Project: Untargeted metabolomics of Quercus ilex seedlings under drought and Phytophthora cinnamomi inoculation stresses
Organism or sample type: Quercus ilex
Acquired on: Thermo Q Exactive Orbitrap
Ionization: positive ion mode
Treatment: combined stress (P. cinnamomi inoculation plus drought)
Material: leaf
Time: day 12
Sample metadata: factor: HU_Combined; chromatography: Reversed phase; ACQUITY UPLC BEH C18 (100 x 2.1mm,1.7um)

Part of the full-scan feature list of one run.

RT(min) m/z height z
7.48 441.2093 1.3e6 1
7.49 125.9860 6.7e6 -
7.49 231.0988 5.2e6 1
7.50 441.2453 2.0e6 1
7.50 494.2350 1.6e6 1
7.51 542.2587 1.9e6 1
7.51 453.2088 1.3e6 1
7.51 439.2293 3.2e6 1
7.51 541.2246 1.8e6 1
7.53 261.1457 2.4e6 1
7.53 239.1638 1.6e6 1
7.54 577.2245 4.5e6 1
7.55 177.0543 8.5e6 1
7.55 149.0230 6.6e6 1
7.55 223.0961 5.6e6 1
7.55 163.0386 1.7e6 -
7.55 181.0491 1.5e6 -
7.55 545.3286 3.1e6 1
7.55 466.2639 2.3e6 1
7.56 471.2192 6.2e6 1
7.57 307.2626 2.1e6 1
7.57 381.2605 1.6e6 1
7.58 758.0345 3.3e6 2
7.59 293.1719 8.4e6 1
7.59 193.1584 3.9e6 1
7.59 233.1507 3.7e6 1
7.59 235.1689 2.0e6 1
7.59 339.1774 1.9e6 1
7.60 239.2001 2.1e6 1
7.61 203.1792 6.9e6 1
7.61 585.1932 4.5e6 1
7.61 423.2346 4.0e6 1
7.61 527.2455 1.1e7 1
7.61 147.1166 1.8e6 1
7.61 563.2113 1.5e6 1
7.62 221.1896 3.5e6 1
7.62 279.1926 3.0e6 -
7.62 221.1145 1.3e7 1
7.62 181.1219 9.2e6 1
7.62 199.1326 6.5e6 1
7.62 213.1483 2.1e6 1
7.62 175.1478 1.7e6 1
7.63 547.2141 9.8e6 1
7.63 125.9860 7.2e6 -
7.63 201.1635 1.4e6 1
7.63 393.1877 1.4e6 1
7.65 263.1638 6.3e6 1
7.65 683.2664 3.5e6 1
7.65 529.2620 2.2e6 1
7.67 177.1634 2.8e6 1
7.67 815.0783 2.1e6 2
7.67 213.1845 2.0e6 1
7.67 515.2842 9.1e6 1
7.67 532.3108 7.5e6 1
7.67 195.1741 3.2e6 1
7.67 109.1010 1.8e6 -
7.67 377.1800 1.7e6 1
7.68 345.1539 1.0e7 1
7.68 545.3286 4.3e6 1
7.68 135.1165 3.6e6 1
7.68 327.1433 3.5e6 1
7.68 497.2736 2.6e6 1
7.68 165.0907 2.3e6 -
7.68 625.3185 1.9e6 1
7.68 183.1376 1.4e6 -
7.68 523.3467 1.4e6 1
7.68 125.9860 7.0e6 -
7.68 277.1193 6.5e6 2
7.68 814.5766 2.4e6 1
7.69 517.2035 2.2e6 1
7.69 249.1456 2.2e6 1
7.69 227.1637 1.5e6 1
7.69 180.1355 6.7e6 1
7.71 307.2626 1.5e6 1
7.73 277.1770 5.5e6 1
7.74 233.1508 5.2e6 1
7.74 175.1478 2.6e6 1
7.75 459.2193 1.3e6 1
7.76 499.2142 5.7e6 1
7.77 279.1927 4.3e6 1
7.77 203.1792 3.8e6 1
7.77 423.2346 2.9e6 1
7.78 455.2244 4.5e6 1
7.78 555.2768 3.0e6 1
7.78 281.2083 1.9e6 1
7.78 327.2889 3.0e6 1
7.78 309.2783 1.6e6 1
7.79 291.2678 2.3e6 -
7.79 345.2994 1.6e6 1
7.79 363.3099 4.4e6 1
7.80 541.2975 1.8e6 1
7.81 505.2035 4.0e6 1
7.81 381.1666 1.8e6 1
7.81 283.0808 4.3e6 1
7.81 453.2110 2.3e6 1
7.81 121.0281 2.2e6 -
7.81 470.2376 1.6e6 1
7.84 315.1925 1.6e6 1
7.85 231.1351 3.1e6 1
7.85 227.1038 2.6e6 1
